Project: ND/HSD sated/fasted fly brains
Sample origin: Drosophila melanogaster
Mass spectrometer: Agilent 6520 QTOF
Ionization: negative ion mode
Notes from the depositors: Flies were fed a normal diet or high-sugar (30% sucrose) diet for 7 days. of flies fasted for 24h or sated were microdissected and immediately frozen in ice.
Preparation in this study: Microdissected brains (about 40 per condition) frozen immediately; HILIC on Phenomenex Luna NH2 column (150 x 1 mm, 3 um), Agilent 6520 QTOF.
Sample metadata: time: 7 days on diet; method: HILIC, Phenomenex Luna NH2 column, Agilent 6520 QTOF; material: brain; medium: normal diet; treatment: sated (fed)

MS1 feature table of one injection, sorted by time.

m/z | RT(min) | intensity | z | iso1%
521.032 | 10.20 | 1.1e3 | - | -
499.051 | 10.20 | 9.7e2 | - | -
233.039 | 10.20 | 7.7e2 | - | -
136.932 | 10.21 | 2.1e3 | - | -
330.197 | 10.21 | 1.3e3 | - | -
499.044 | 10.21 | 9.4e2 | - | -
433.971 | 10.21 | 8.6e2 | - | -
319.949 | 10.23 | 1.1e3 | - | -
176.980 | 10.23 | 1.1e3 | - | -
160.042 | 10.23 | 7.2e2 | - | -
258.915 | 10.25 | 8.6e2 | - | -
335.929 | 10.25 | 8.0e2 | - | -
288.974 | 10.25 | 7.2e2 | - | -
891.470 | 10.26 | 1.1e3 | - | -
427.253 | 10.28 | 9.7e2 | - | -
210.920 | 10.28 | 8.7e2 | - | -
321.103 | 10.30 | 1.3e3 | - | -
174.951 | 10.30 | 9.7e2 | - | -
281.015 | 10.31 | 2.0e3 | - | -
622.216 | 10.31 | 7.8e2 | - | -
331.119 | 10.31 | 7.6e2 | - | -
236.015 | 10.33 | 1.8e3 | - | -
227.195 | 10.33 | 1.4e3 | - | -
215.052 | 10.33 | 1.3e3 | - | -
321.098 | 10.33 | 9.8e2 | - | -
208.069 | 10.33 | 9.5e2 | - | -
377.080 | 10.35 | 1.7e3 | - | -
281.064 | 10.35 | 1.6e3 | - | -
174.948 | 10.35 | 1.0e3 | - | -
229.071 | 10.35 | 8.5e2 | - | -
213.118 | 10.36 | 2.1e3 | - | -
890.967 | 10.36 | 1.5e3 | - | -
401.119 | 10.36 | 1.1e3 | - | -
176.977 | 10.36 | 9.0e2 | - | -
164.065 | 10.36 | 8.3e2 | - | -
422.099 | 10.36 | 8.2e2 | - | -
176.004 | 10.38 | 1.5e3 | - | -
161.077 | 10.38 | 9.6e2 | - | -
261.116 | 10.38 | 9.2e2 | - | -
228.147 | 10.38 | 7.2e2 | - | -
275.060 | 10.40 | 2.0e3 | - | -
156.002 | 10.40 | 1.8e3 | - | -
176.037 | 10.40 | 1.5e3 | - | -
251.988 | 10.40 | 9.9e2 | - | -
331.111 | 10.40 | 8.5e2 | - | -
200.049 | 10.41 | 2.1e3 | - | -
96.039 | 10.41 | 9.7e2 | - | -
178.002 | 10.41 | 7.5e2 | - | -
876.955 | 10.43 | 1.5e3 | 2 | 75
324.053 | 10.43 | 1.3e3 | - | -
172.092 | 10.43 | 1.3e3 | - | -
130.083 | 10.43 | 1.1e3 | - | -
427.140 | 10.43 | 1.0e3 | - | -
120.047 | 10.43 | 8.4e2 | - | -
439.049 | 10.43 | 7.7e2 | - | -
229.145 | 10.43 | 7.5e2 | - | -
308.073 | 10.45 | 2.3e3 | - | -
342.128 | 10.45 | 1.1e3 | - | -
348.112 | 10.45 | 1.0e3 | - | -
875.945 | 10.45 | 9.8e2 | - | -
454.149 | 10.46 | 2.2e3 | - | -
245.089 | 10.46 | 1.5e3 | - | -
285.095 | 10.48 | 9.9e2 | - | -
143.102 | 10.50 | 1.4e3 | - | -
470.122 | 10.50 | 1.4e3 | - | -
256.119 | 10.50 | 1.3e3 | - | -
218.987 | 10.50 | 9.3e2 | - | -
117.051 | 10.50 | 8.8e2 | - | -
389.032 | 10.50 | 7.8e2 | - | -
308.026 | 10.51 | 2.6e3 | - | -
324.057 | 10.51 | 1.2e3 | - | -
279.000 | 10.51 | 8.9e2 | - | -
341.003 | 10.51 | 8.3e2 | - | -
460.109 | 10.53 | 2.2e3 | 1 | 18
201.119 | 10.53 | 1.8e3 | - | -
293.059 | 10.53 | 8.4e2 | - | -
304.071 | 10.53 | 7.7e2 | - | -
129.038 | 10.55 | 1.3e3 | - | -
235.103 | 10.56 | 1.1e3 | - | -
395.225 | 10.56 | 7.4e2 | - | -
487.175 | 10.58 | 2.6e3 | - | -
218.991 | 10.58 | 9.7e2 | - | -
158.080 | 10.58 | 7.2e2 | - | -
244.161 | 10.60 | 1.9e3 | - | -
316.188 | 10.60 | 9.4e2 | - | -
555.094 | 10.61 | 1.3e3 | - | -
628.163 | 10.61 | 7.2e2 | - | -
291.128 | 10.63 | 1.3e3 | - | -
199.165 | 10.63 | 1.1e3 | - | -
413.234 | 10.63 | 7.5e2 | - | -
157.122 | 10.65 | 2.4e3 | - | -
205.017 | 10.65 | 2.4e3 | - | -
275.102 | 10.65 | 1.3e3 | - | -
341.009 | 10.65 | 8.7e2 | - | -
84.044 | 10.65 | 7.4e2 | - | -
371.068 | 10.66 | 2.9e3 | - | -
143.107 | 10.66 | 1.4e3 | - | -
285.100 | 10.66 | 1.1e3 | - | -
833.241 | 10.66 | 1.0e3 | 1 | 45
115.071 | 10.66 | 1.0e3 | - | -
146.172 | 10.68 | 1.1e3 | - | -
817.265 | 10.68 | 1.0e3 | - | -
373.063 | 10.70 | 1.7e3 | - | -
681.161 | 10.70 | 1.4e3 | - | -
129.090 | 10.70 | 7.5e2 | - | -
273.125 | 10.71 | 1.8e3 | - | -
387.043 | 10.71 | 1.8e3 | - | -
227.199 | 10.71 | 1.4e3 | - | -
666.196 | 10.71 | 1.1e3 | - | -
811.283 | 10.73 | 2.2e3 | - | -
243.035 | 10.73 | 9.6e2 | - | -
285.097 | 10.75 | 1.2e3 | - | -
130.086 | 10.75 | 8.8e2 | - | -
513.109 | 10.76 | 1.9e3 | - | -
539.122 | 10.76 | 1.4e3 | 1 | 23
503.146 | 10.80 | 2.0e3 | - | -
273.128 | 10.80 | 1.7e3 | - | -
373.058 | 10.81 | 1.7e3 | - | -
218.993 | 10.81 | 1.4e3 | - | -
121.029 | 10.81 | 1.2e3 | - | -
201.122 | 10.83 | 2.4e3 | - | -
519.118 | 10.83 | 1.6e3 | 1 | 29
341.004 | 10.83 | 1.3e3 | - | -
812.286 | 10.83 | 9.0e2 | 1 | 39
235.178 | 10.83 | 7.8e2 | - | -
190.052 | 10.85 | 1.6e3 | - | -
242.120 | 10.85 | 1.0e3 | - | -
1034.988 | 10.85 | 8.2e2 | - | -
116.069 | 10.85 | 8.2e2 | - | -
367.038 | 10.86 | 7.8e2 | - | -
356.982 | 10.88 | 8.6e2 | - | -
258.921 | 10.88 | 7.6e2 | - | -
279.006 | 10.90 | 1.5e3 | - | -
258.917 | 10.90 | 7.9e2 | - | -
348.115 | 10.90 | 7.8e2 | - | -
208.066 | 10.91 | 1.2e3 | - | -
177.037 | 10.91 | 7.6e2 | - | -
263.031 | 10.93 | 2.5e3 | - | -
357.130 | 10.93 | 2.2e3 | - | -
357.074 | 10.93 | 1.2e3 | - | -
115.075 | 10.93 | 1.0e3 | - | -
293.151 | 10.93 | 1.0e3 | - | -
389.034 | 10.93 | 8.0e2 | - | -
321.128 | 10.93 | 7.3e2 | - | -
148.043 | 10.93 | 7.2e2 | - | -
503.154 | 10.95 | 1.3e3 | - | -
343.097 | 10.95 | 9.2e2 | - | -
225.002 | 10.95 | 7.7e2 | - | -
223.010 | 10.96 | 1.0e3 | - | -
316.184 | 10.96 | 7.2e2 | - | -
242.125 | 10.98 | 8.4e2 | - | -
116.072 | 11.00 | 8.4e2 | - | -
155.945 | 11.00 | 7.8e2 | - | -
294.068 | 11.03 | 2.2e3 | - | -
341.105 | 11.03 | 1.1e3 | - | -
255.232 | 11.05 | 2.8e3 | - | -
278.000 | 11.05 | 1.8e3 | - | -
232.923 | 11.05 | 1.5e3 | - | -
140.032 | 11.05 | 1.3e3 | - | -
316.106 | 11.06 | 2.2e3 | - | -
176.981 | 11.06 | 1.7e3 | - | -
285.100 | 11.06 | 1.3e3 | - | -
310.043 | 11.06 | 1.1e3 | - | -
440.136 | 11.06 | 1.1e3 | - | -
136.936 | 11.08 | 1.9e3 | - | -
265.119 | 11.08 | 1.4e3 | - | -
279.003 | 11.08 | 1.4e3 | - | -
194.940 | 11.08 | 8.9e2 | - | -
172.060 | 11.10 | 2.6e3 | - | -
294.065 | 11.10 | 2.3e3 | - | -
186.037 | 11.10 | 1.5e3 | - | -
161.992 | 11.10 | 1.2e3 | - | -
456.111 | 11.10 | 7.5e2 | - | -
247.037 | 11.11 | 2.5e3 | - | -
245.075 | 11.11 | 1.8e3 | - | -
277.997 | 11.11 | 1.7e3 | - | -
171.136 | 11.11 | 1.3e3 | - | -
310.039 | 11.11 | 1.3e3 | - | -
141.990 | 11.11 | 1.0e3 | - | -
253.041 | 11.11 | 1.0e3 | - | -
208.069 | 11.13 | 1.0e3 | - | -
258.921 | 11.13 | 7.7e2 | - | -
222.005 | 11.15 | 1.2e3 | - | -
221.092 | 11.15 | 1.2e3 | - | -
399.112 | 11.15 | 8.3e2 | - | -
341.012 | 11.16 | 8.1e2 | - | -
144.030 | 11.21 | 7.6e2 | - | -
82.028 | 11.23 | 1.1e3 | - | -
328.024 | 11.23 | 7.8e2 | - | -
297.059 | 11.25 | 1.6e3 | - | -
341.018 | 11.25 | 8.2e2 | - | -
188.103 | 11.25 | 7.4e2 | - | -
319.035 | 11.26 | 1.3e3 | - | -
171.139 | 11.26 | 1.2e3 | - | -
140.034 | 11.26 | 8.6e2 | - | -
360.068 | 11.26 | 8.5e2 | - | -
150.936 | 11.26 | 7.6e2 | - | -
156.949 | 11.28 | 1.1e3 | - | -
227.105 | 11.28 | 1.1e3 | - | -
338.086 | 11.30 | 2.8e3 | - | -
666.215 | 11.30 | 1.2e3 | 1 | 38
309.130 | 11.36 | 2.0e3 | - | -
344.095 | 11.36 | 1.8e3 | - | -
820.281 | 11.36 | 1.3e3 | 1 | 44
93.046 | 11.36 | 9.5e2 | - | -
232.009 | 11.36 | 8.9e2 | - | -
319.040 | 11.36 | 8.9e2 | - | -
299.097 | 11.36 | 7.4e2 | - | -
353.094 | 11.38 | 2.6e3 | - | -
303.068 | 11.38 | 1.7e3 | - | -
173.957 | 11.38 | 1.3e3 | - | -
350.006 | 11.38 | 9.9e2 | - | -
193.051 | 11.38 | 9.6e2 | - | -
136.051 | 11.40 | 2.1e3 | - | -
369.067 | 11.40 | 1.5e3 | - | -
114.053 | 11.40 | 1.2e3 | - | -
295.101 | 11.40 | 1.2e3 | - | -
499.164 | 11.40 | 9.8e2 | 1 | 44
341.022 | 11.40 | 9.7e2 | - | -
116.962 | 11.41 | 2.2e3 | - | -
194.938 | 11.41 | 1.4e3 | - | -
508.161 | 11.41 | 1.2e3 | - | -
350.011 | 11.41 | 9.7e2 | - | -
254.961 | 11.41 | 8.8e2 | - | -
153.027 | 11.43 | 1.9e3 | - | -
880.021 | 11.43 | 1.7e3 | - | -
120.039 | 11.43 | 9.3e2 | - | -
297.981 | 11.43 | 7.6e2 | - | -
114.019 | 11.45 | 1.3e3 | - | -
173.959 | 11.45 | 1.1e3 | - | -
375.078 | 11.45 | 1.1e3 | - | -
155.947 | 11.45 | 9.1e2 | - | -
282.083 | 11.45 | 8.8e2 | - | -
98.951 | 11.45 | 7.8e2 | - | -
94.980 | 11.45 | 7.5e2 | - | -
282.007 | 11.46 | 1.8e3 | - | -
380.070 | 11.46 | 1.1e3 | - | -
112.985 | 11.46 | 7.3e2 | - | -
308.096 | 11.48 | 2.5e3 | - | -
216.036 | 11.48 | 1.9e3 | - | -
389.071 | 11.50 | 2.0e3 | - | -
391.086 | 11.50 | 1.5e3 | - | -
249.974 | 11.50 | 8.2e2 | - | -
199.167 | 11.50 | 7.2e2 | - | -
411.053 | 11.51 | 1.1e3 | - | -
161.993 | 11.53 | 1.5e3 | - | -
113.035 | 11.53 | 1.3e3 | - | -
447.029 | 11.53 | 8.5e2 | - | -
227.995 | 11.53 | 7.6e2 | - | -
225.001 | 11.53 | 7.4e2 | - | -
339.966 | 11.53 | 7.1e2 | - | -
258.049 | 11.55 | 1.6e3 | - | -
189.004 | 11.56 | 1.7e3 | - | -
331.954 | 11.56 | 1.0e3 | - | -
205.017 | 11.56 | 9.0e2 | - | -
188.938 | 11.56 | 8.3e2 | - | -
230.916 | 11.56 | 8.2e2 | - | -
152.938 | 11.58 | 2.0e3 | - | -
701.189 | 11.58 | 1.2e3 | 1 | 35
389.900 | 11.58 | 1.1e3 | - | -
269.979 | 11.60 | 2.8e3 | - | -
293.959 | 11.60 | 9.7e2 | - | -
210.929 | 11.60 | 7.9e2 | - | -
291.960 | 11.61 | 1.4e3 | - | -
246.977 | 11.61 | 7.5e2 | - | -
256.853 | 11.61 | 7.3e2 | - | -
524.294 | 11.63 | 1.3e3 | 1 | 36
288.905 | 11.63 | 8.5e2 | - | -
234.923 | 11.63 | 8.0e2 | - | -
351.920 | 11.63 | 7.6e2 | - | -
524.301 | 11.65 | 1.5e3 | 1 | 30
396.126 | 11.65 | 1.0e3 | - | -
286.911 | 11.66 | 1.8e3 | - | -
349.920 | 11.66 | 1.0e3 | - | -
233.922 | 11.66 | 8.3e2 | - | -
227.102 | 11.68 | 1.9e3 | - | -
258.847 | 11.68 | 1.1e3 | - | -
329.938 | 11.70 | 2.1e3 | - | -
327.937 | 11.70 | 1.9e3 | - | -
134.913 | 11.71 | 8.4e2 | - | -
387.895 | 11.73 | 1.6e3 | - | -
691.976 | 11.73 | 1.3e3 | - | -
447.856 | 11.73 | 9.5e2 | - | -
256.851 | 11.73 | 8.9e2 | - | -
120.037 | 11.73 | 8.8e2 | - | -
1031.981 | 11.73 | 8.2e2 | - | -
198.892 | 11.75 | 1.1e3 | - | -
443.854 | 11.76 | 1.2e3 | - | -
221.997 | 11.76 | 1.1e3 | - | -
445.855 | 11.78 | 1.5e3 | - | -
189.031 | 11.78 | 1.4e3 | - | -
258.147 | 11.78 | 1.4e3 | - | -
351.916 | 11.78 | 1.0e3 | - | -
288.157 | 11.78 | 8.3e2 | - | -
249.034 | 11.80 | 1.6e3 | - | -
505.809 | 11.80 | 1.2e3 | - | -
213.024 | 11.80 | 1.1e3 | - | -
389.894 | 11.80 | 1.0e3 | - | -
249.037 | 11.81 | 1.7e3 | - | -
544.264 | 11.81 | 1.4e3 | 1 | 40
385.896 | 11.81 | 1.3e3 | - | -
132.919 | 11.81 | 1.1e3 | - | -
563.765 | 11.81 | 1.1e3 | - | -
580.240 | 11.83 | 1.9e3 | 1 | 26
445.850 | 11.83 | 1.8e3 | - | -
602.220 | 11.83 | 1.5e3 | - | -
561.768 | 11.83 | 1.3e3 | - | -
503.809 | 11.83 | 1.3e3 | - | -
258.145 | 11.83 | 1.1e3 | - | -
227.203 | 11.83 | 8.5e2 | - | -
331.115 | 11.83 | 8.2e2 | - | -
215.032 | 11.85 | 1.3e3 | - | -
458.651 | 11.85 | 8.0e2 | - | -
133.050 | 11.86 | 1.4e3 | - | -
722.471 | 11.88 | 1.6e3 | 2 | 78
522.598 | 11.88 | 7.6e2 | - | -
245.117 | 11.90 | 8.2e2 | - | -
501.814 | 11.90 | 7.6e2 | - | -
723.480 | 11.91 | 2.4e3 | 2 | 84
244.131 | 11.91 | 1.7e3 | - | -
143.110 | 11.91 | 1.1e3 | - | -
261.056 | 11.93 | 1.4e3 | - | -
618.549 | 11.93 | 1.1e3 | - | -
501.809 | 11.93 | 9.0e2 | - | -
678.506 | 11.93 | 8.7e2 | - | -
282.774 | 11.93 | 7.8e2 | - | -
382.720 | 11.95 | 1.3e3 | - | -
215.101 | 11.95 | 1.0e3 | - | -
709.955 | 11.95 | 8.6e2 | - | -
208.844 | 11.96 | 2.5e3 | - | -
578.223 | 11.96 | 1.5e3 | - | -
152.932 | 11.96 | 1.3e3 | - | -
311.910 | 11.96 | 1.1e3 | - | -
710.965 | 11.96 | 1.1e3 | - | -
96.922 | 11.96 | 1.1e3 | - | -
566.584 | 11.96 | 7.5e2 | - | -
384.717 | 11.98 | 2.5e3 | - | -
710.473 | 11.98 | 1.7e3 | 1 | 45
618.545 | 11.98 | 1.6e3 | - | -
186.113 | 11.98 | 1.5e3 | - | -
460.645 | 11.98 | 1.4e3 | - | -
498.637 | 11.98 | 1.3e3 | - | -
542.248 | 11.98 | 1.3e3 | - | -
724.488 | 11.98 | 1.2e3 | - | -
377.085 | 11.98 | 9.7e2 | - | -
616.551 | 11.98 | 9.6e2 | - | -
812.393 | 11.98 | 9.4e2 | - | -
580.558 | 11.98 | 9.2e2 | - | -
278.111 | 11.98 | 8.1e2 | - | -
330.753 | 12.00 | 1.9e3 | - | -
212.838 | 12.00 | 1.7e3 | - | -
958.972 | 12.00 | 1.0e3 | - | -
678.502 | 12.00 | 8.9e2 | - | -
790.426 | 12.00 | 7.3e2 | - | -
276.931 | 12.01 | 2.3e3 | - | -
313.906 | 12.01 | 1.5e3 | - | -
600.205 | 12.01 | 1.5e3 | - | -
520.600 | 12.01 | 1.3e3 | - | -
448.668 | 12.01 | 1.2e3 | - | -
458.649 | 12.01 | 1.1e3 | - | -
350.096 | 12.01 | 9.8e2 | - | -
277.933 | 12.01 | 8.4e2 | - | -
808.395 | 12.01 | 8.4e2 | - | -
676.506 | 12.01 | 8.2e2 | - | -
259.920 | 12.03 | 2.8e3 | - | -
154.880 | 12.03 | 1.8e3 | - | -
794.420 | 12.03 | 1.8e3 | - | -
260.918 | 12.03 | 1.8e3 | - | -
336.897 | 12.03 | 1.6e3 | 1 | 35
518.606 | 12.03 | 1.4e3 | - | -
388.711 | 12.03 | 1.4e3 | - | -
198.954 | 12.03 | 1.3e3 | - | -
380.904 | 12.03 | 1.2e3 | 1 | 28
516.609 | 12.03 | 1.1e3 | - | -
434.891 | 12.03 | 7.6e2 | - | -
329.927 | 12.05 | 2.6e3 | - | -
506.625 | 12.05 | 1.8e3 | - | -
284.774 | 12.05 | 1.7e3 | - | -
620.546 | 12.05 | 1.6e3 | - | -
574.566 | 12.05 | 1.1e3 | - | -
202.108 | 12.05 | 1.0e3 | - | -
616.548 | 12.05 | 9.9e2 | - | -
282.777 | 12.05 | 7.7e2 | - | -
274.791 | 12.05 | 7.5e2 | - | -
292.139 | 12.06 | 2.5e3 | - | -
386.713 | 12.06 | 2.5e3 | - | -
324.761 | 12.06 | 2.5e3 | - | -
440.678 | 12.06 | 1.7e3 | - | -
792.424 | 12.06 | 1.3e3 | - | -
503.814 | 12.06 | 1.2e3 | - | -
271.975 | 12.06 | 1.2e3 | - | -
249.035 | 12.06 | 1.2e3 | - | -
225.087 | 12.06 | 1.1e3 | - | -
798.417 | 12.06 | 1.0e3 | - | -
622.544 | 12.06 | 9.1e2 | - | -
462.644 | 12.06 | 8.3e2 | - | -
244.130 | 12.08 | 2.0e3 | - | -
564.585 | 12.08 | 1.8e3 | - | -
188.091 | 12.08 | 1.7e3 | - | -
576.563 | 12.08 | 1.7e3 | - | -
